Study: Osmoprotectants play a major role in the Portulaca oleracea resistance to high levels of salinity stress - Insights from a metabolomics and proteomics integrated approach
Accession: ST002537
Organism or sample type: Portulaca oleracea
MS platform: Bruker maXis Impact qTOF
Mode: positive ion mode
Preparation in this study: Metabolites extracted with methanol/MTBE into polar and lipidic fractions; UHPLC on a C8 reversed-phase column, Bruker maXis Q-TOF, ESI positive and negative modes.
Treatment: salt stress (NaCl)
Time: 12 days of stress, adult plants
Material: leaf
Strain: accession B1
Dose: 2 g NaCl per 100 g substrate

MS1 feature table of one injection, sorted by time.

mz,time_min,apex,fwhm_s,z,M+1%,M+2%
112.0,14.17,1.6e3,6,-,-,-
539.0,14.18,1.8e3,8,-,-,-
497.3,14.18,1.8e3,4,-,-,-
349.0,14.18,1.7e3,6,-,-,-
134.0,14.18,1.4e3,5,-,-,-
353.3,14.19,2.7e3,4,-,-,-
456.1,14.20,3.2e3,8,-,-,-
395.1,14.20,2.6e3,6,-,-,-
225.1,14.20,1.6e3,9,-,-,-
240.1,14.21,3.2e3,7,-,-,-
438.1,14.21,3.1e3,7,-,-,-
540.0,14.21,2.0e3,9,-,-,-
607.1,14.21,1.5e3,2,-,-,-
361.1,14.21,2.7e3,5,-,-,-
742.2,14.21,2.5e3,5,-,-,-
436.1,14.21,2.3e3,7,-,-,-
667.3,14.21,1.6e3,2,-,-,-
721.2,14.22,2.2e3,4,-,-,-
699.2,14.22,1.4e3,3,-,-,-
801.1,14.22,1.4e3,3,-,-,-
376.1,14.22,3.2e3,6,-,-,-
340.2,14.22,2.2e3,4,-,-,-
326.0,14.23,2.2e3,8,-,-,-
481.1,14.23,2.1e3,9,-,-,-
331.0,14.23,1.9e3,7,-,-,-
113.1,14.23,1.6e3,7,-,-,-
367.0,14.23,1.4e3,3,-,-,-
440.1,14.23,1.4e3,2,-,-,-
124.1,14.24,1.5e3,12,-,-,-
463.1,14.25,1.7e3,7,-,-,-
241.1,14.25,1.6e3,5,-,-,-
285.3,14.27,3.2e3,8,-,-,-
99.0,14.27,2.1e3,13,-,-,-
194.1,14.28,3.0e3,32,-,-,-
399.4,14.28,1.5e3,3,-,-,-
97.5,14.28,1.3e3,3,-,-,-
215.9,14.31,1.7e3,3,-,-,-
139.0,14.32,1.4e3,2,-,-,-
134.0,14.33,1.5e3,4,-,-,-
200.2,14.35,2.6e3,4,-,-,-
79.0,14.35,1.4e3,8,-,-,-
101.1,14.35,1.4e3,2,-,-,-
149.0,14.35,1.8e3,18,-,-,-
280.3,14.37,2.0e3,12,-,-,-
149.0,14.38,2.0e3,3,-,-,-
479.2,14.38,1.5e3,3,-,-,-
100.0,14.38,1.2e3,2,-,-,-
139.0,14.39,1.3e3,2,-,-,-
452.2,14.39,1.2e3,5,-,-,-
101.1,14.40,1.2e3,4,-,-,-
258.9,14.41,1.9e3,6,-,-,-
117.5,14.41,1.6e3,4,-,-,-
185.0,14.42,1.9e3,29,-,-,-
134.0,14.42,1.7e3,5,-,-,-
453.2,14.43,1.8e3,12,-,-,-
79.0,14.43,1.8e3,23,-,-,-
139.0,14.45,1.4e3,4,-,-,-
149.0,14.46,1.9e3,10,-,-,-
556.4,14.47,1.7e3,2,-,-,-
453.2,14.49,1.4e3,6,-,-,-
144.0,14.51,3.1e3,43,-,-,-
443.2,14.52,2.7e3,3,-,-,-
465.2,14.52,1.5e3,3,-,-,-
262.9,14.52,1.3e3,2,-,-,-
369.4,14.52,1.7e3,5,-,-,-
235.9,14.53,1.5e3,13,-,-,-
327.1,14.53,2.6e3,4,-,-,-
110.5,14.54,1.8e3,3,-,-,-
86.5,14.54,1.8e3,6,-,-,-
124.1,14.54,2.7e3,13,-,-,-
97.5,14.56,2.0e3,12,-,-,-
99.0,14.57,1.7e3,7,-,-,-
256.9,14.57,2.9e3,38,-,-,-
146.0,14.57,1.8e3,4,-,-,-
141.1,14.57,1.5e3,15,-,-,-
139.0,14.58,1.6e3,10,-,-,-
479.2,14.59,1.9e3,27,-,-,-
215.9,14.59,1.9e3,21,-,-,-
394.1,14.59,1.5e3,4,-,-,-
284.9,14.60,2.9e3,41,-,-,-
97.5,14.61,1.6e3,7,-,-,-
149.0,14.61,2.2e3,4,-,-,-
117.5,14.62,1.4e3,2,-,-,-
86.5,14.62,1.2e3,4,-,-,-
233.9,14.63,3.2e3,41,-,-,-
262.9,14.63,1.4e3,5,-,-,-
110.5,14.63,1.8e3,6,-,-,-
149.0,14.65,2.8e3,3,-,-,-
296.3,14.65,2.4e3,13,-,-,-
279.2,14.65,1.6e3,6,-,-,-
134.0,14.66,2.0e3,12,-,-,-
117.0,14.67,2.3e3,34,-,-,-
109.0,14.67,1.6e3,31,-,-,-
263.9,14.69,2.6e3,46,-,-,-
101.1,14.69,2.2e3,2,-,-,-
471.2,14.69,1.3e3,4,-,-,-
279.9,14.69,1.3e3,5,-,-,-
134.0,14.71,2.0e3,6,-,-,-
284.3,14.72,2.8e3,11,-,-,-
235.2,14.74,2.0e3,4,-,-,-
